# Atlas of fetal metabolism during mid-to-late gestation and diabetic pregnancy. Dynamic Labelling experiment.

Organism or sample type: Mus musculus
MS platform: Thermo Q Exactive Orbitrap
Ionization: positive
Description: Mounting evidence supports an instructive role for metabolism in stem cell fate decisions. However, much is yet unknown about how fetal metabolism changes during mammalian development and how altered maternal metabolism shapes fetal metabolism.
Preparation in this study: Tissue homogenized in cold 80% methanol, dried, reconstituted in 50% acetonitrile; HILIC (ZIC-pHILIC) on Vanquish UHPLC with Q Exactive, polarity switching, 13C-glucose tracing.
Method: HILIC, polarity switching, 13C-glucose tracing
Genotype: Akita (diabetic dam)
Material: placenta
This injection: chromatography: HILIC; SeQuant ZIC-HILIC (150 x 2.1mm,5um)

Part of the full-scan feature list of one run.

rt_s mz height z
618 609.0920 1.2e4 -
618 627.1981 1.2e4 -
618 212.0808 1.0e4 -
618 856.2816 5.0e3 -
618 165.0906 4.7e3 -
618 234.0642 4.3e3 -
618 400.8855 4.0e3 -
618 137.0246 3.9e3 -
618 393.2844 3.9e3 -
618 250.0925 3.2e3 -
618 168.1016 2.9e3 -
618 80.0250 2.5e3 -
622 506.9559 6.8e4 -
622 502.0004 5.4e4 -
622 528.9376 4.3e4 -
622 188.1151 3.8e4 -
622 375.2223 3.3e4 -
622 102.1279 3.1e4 -
622 550.9194 2.3e4 -
622 466.0117 2.3e4 -
622 212.1047 2.2e4 -
622 152.0562 1.4e4 -
622 572.9013 1.1e4 -
622 487.9940 6.6e3 -
622 234.0888 4.5e3 -
622 97.0287 3.9e3 -
622 232.0399 3.6e3 -
622 151.0750 3.3e3 -
622 354.2090 2.9e3 -
622 124.0868 2.7e3 -
625 243.9355 3.8e3 -
629 218.1493 4.8e3 -
629 831.2762 4.5e3 -
629 112.1185 2.6e3 -
632 537.0968 1.2e4 -
632 191.1135 9.7e3 -
632 156.0417 4.8e3 -
632 906.6655 4.7e3 -
632 906.7548 3.6e3 -
635 258.9792 7.0e4 -
